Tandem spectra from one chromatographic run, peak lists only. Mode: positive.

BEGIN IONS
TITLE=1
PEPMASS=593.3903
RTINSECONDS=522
591.3832 100
481.2639 36
479.2672 24
285.1435 25
229.0716 24
221.1395 18
213.0715 26
179.0775 22
167.0770 22
137.0555 18
END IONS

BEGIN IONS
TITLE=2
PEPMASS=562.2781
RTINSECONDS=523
559.4724 23
506.2397 17
448.2774 16
395.2920 28
377.1915 17
356.1289 27
251.0583 17
248.2143 31
247.2127 100
189.1176 16
END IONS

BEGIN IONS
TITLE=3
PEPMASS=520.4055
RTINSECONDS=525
408.2951 13
296.1772 20
278.1479 20
251.1599 21
250.1553 100
250.0808 15
232.1439 15
191.1172 44
190.1391 16
181.1256 13
END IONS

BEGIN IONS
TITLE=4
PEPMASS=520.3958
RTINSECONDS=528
520.3898 20
408.2785 23
296.1546 13
278.1433 19
251.1474 28
250.1460 100
232.1354 16
209.1215 15
191.1063 35
163.1134 15
END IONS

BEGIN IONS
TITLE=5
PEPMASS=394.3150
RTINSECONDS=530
173.1259 10
153.0385 22
149.0278 13
138.0461 16
137.0422 100
135.0264 39
117.0717 12
107.0486 10
104.0586 11
103.0579 14
END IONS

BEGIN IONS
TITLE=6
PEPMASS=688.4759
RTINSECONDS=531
688.4681 100
686.4628 12
629.4607 7
628.4622 25
576.3372 8
516.3303 9
308.1451 14
290.1396 11
280.1601 7
262.1392 10
END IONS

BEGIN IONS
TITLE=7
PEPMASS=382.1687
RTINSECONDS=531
201.9601 9
200.9652 5
199.9656 100
166.9867 21
165.9780 15
END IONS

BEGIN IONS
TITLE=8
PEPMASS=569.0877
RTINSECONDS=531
567.3752 14
566.8679 12
404.0923 15
403.1055 31
402.1061 100
370.1314 19
347.0458 19
346.0312 20
167.9986 11
153.0533 11
END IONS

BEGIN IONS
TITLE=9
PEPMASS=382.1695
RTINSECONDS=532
201.9612 9
200.9707 8
199.9663 100
166.9853 21
165.9775 22
END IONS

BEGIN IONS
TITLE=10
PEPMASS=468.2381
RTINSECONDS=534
468.2405 8
414.1716 7
413.1737 12
412.1752 29
356.1148 6
300.0517 6
190.1341 15
189.1281 100
175.1090 6
END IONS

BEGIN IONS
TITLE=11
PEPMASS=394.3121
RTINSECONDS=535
392.3862 61
293.2924 6
199.9604 8
153.0399 7
138.0448 7
137.0409 100
135.0239 17
121.0995 12
111.1127 8
103.0527 8
END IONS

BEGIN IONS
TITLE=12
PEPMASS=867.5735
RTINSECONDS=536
327.0931 72
309.0823 47
291.0734 86
284.0515 43
266.0400 22
249.0643 40
193.0989 26
184.0361 43
168.0639 100
142.0252 30
END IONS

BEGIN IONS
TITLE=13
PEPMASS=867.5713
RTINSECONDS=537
327.0955 35
309.0885 20
291.0772 40
284.0560 28
266.0444 29
249.0656 22
248.0337 28
193.0968 25
184.0402 35
168.0661 100
END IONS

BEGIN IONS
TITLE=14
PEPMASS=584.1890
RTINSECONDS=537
558.0209 12
419.1999 7
418.2036 29
417.2032 83
336.1287 12
335.1258 43
282.1870 23
246.1201 8
245.1102 27
163.0333 100
END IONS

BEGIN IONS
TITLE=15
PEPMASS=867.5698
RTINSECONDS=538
327.0971 69
309.0848 36
291.0733 78
284.0536 49
266.0429 36
249.0636 42
248.0331 35
193.0979 35
184.0373 76
168.0656 100
END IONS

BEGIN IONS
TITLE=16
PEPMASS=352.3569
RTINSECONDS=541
352.3569 100
350.2001 3
298.3052 2
270.2871 1
169.9920 3
168.9939 3
167.9933 18
142.1235 2
136.0883 1
130.1572 2
END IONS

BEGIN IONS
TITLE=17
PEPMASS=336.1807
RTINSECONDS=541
256.2602 40
169.9886 7
168.9970 12
167.9919 100
152.0224 6
130.1245 5
END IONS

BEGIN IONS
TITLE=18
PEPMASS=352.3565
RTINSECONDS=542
352.3577 100
350.2013 3
299.3304 4
298.3130 7
242.2478 6
169.9865 4
168.9962 4
168.9870 3
167.9921 25
130.1570 7
END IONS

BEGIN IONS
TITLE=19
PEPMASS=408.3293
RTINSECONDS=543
255.1739 23
213.1579 19
171.0952 20
155.0471 22
153.0353 44
138.0480 22
137.0392 100
135.0292 28
109.0980 33
103.0583 42
END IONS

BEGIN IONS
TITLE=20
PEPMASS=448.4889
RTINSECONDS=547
446.3424 22
446.2506 21
358.3036 12
247.2078 13
174.1451 13
169.9870 14
167.9944 100
164.1069 15
151.0683 14
132.0866 15
END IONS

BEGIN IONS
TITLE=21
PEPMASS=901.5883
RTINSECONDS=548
901.5881 100
886.5639 4
885.5500 6
645.3526 6
626.2798 7
625.2701 13
624.2593 5
607.2672 5
565.2514 11
538.2524 6
END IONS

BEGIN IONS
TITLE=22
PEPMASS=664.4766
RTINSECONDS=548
664.4781 100
553.3681 16
552.3567 54
492.3320 18
440.2333 15
324.1498 18
303.2325 16
278.1373 21
251.1120 17
189.1691 19
END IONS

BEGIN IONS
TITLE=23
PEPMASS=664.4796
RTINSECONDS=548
664.4844 100
563.4987 7
553.3542 19
552.3636 54
492.3286 12
380.2261 14
380.1896 7
278.1367 14
251.1090 9
225.0920 13
END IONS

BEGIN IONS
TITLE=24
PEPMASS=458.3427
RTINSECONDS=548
456.4457 4
221.1101 26
220.1099 100
220.0775 9
END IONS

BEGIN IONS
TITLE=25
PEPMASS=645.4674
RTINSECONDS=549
319.1633 36
271.2359 34
227.1028 100
201.0964 40
187.1540 33
187.0733 76
173.1338 72
135.1157 51
109.1080 70
107.0865 69
END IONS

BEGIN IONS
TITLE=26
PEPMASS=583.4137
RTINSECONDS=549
559.0400 7
558.0239 45
311.3000 6
255.2143 9
186.1344 8
185.1772 6
185.1371 12
174.1370 8
173.1358 100
159.1205 6
END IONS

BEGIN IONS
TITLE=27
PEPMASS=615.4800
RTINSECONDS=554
469.3461 14
337.2338 16
309.2054 18
241.0704 12
223.0546 8
209.1536 7
195.0658 16
193.1205 32
178.0917 7
177.0890 100
END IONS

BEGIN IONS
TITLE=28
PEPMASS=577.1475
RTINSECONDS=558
577.1396 14
412.1575 10
411.1629 19
410.1593 100
382.1654 10
354.0992 19
261.1295 8
243.1737 28
215.1802 9
187.1119 68
END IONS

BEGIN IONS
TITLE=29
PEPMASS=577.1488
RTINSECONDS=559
577.1472 21
412.1676 13
411.1625 19
410.1626 100
354.0961 21
243.1805 32
229.1706 12
215.1837 18
188.1138 11
187.1123 55
END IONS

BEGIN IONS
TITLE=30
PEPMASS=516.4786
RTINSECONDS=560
447.4477 17
446.4379 100
362.3452 22
310.3074 87
278.0760 17
252.2269 21
216.0827 16
182.1921 18
170.1214 21
107.0905 20
END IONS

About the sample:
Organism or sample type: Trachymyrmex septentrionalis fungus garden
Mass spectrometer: maXis
Method: reverse phase C18, ESI positive, maXis Q-TOF
Latitude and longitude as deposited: 34.58 N, 78.45 W
Material: fungus garden
Extract: dichloromethane-methanol 2:1
Dataset: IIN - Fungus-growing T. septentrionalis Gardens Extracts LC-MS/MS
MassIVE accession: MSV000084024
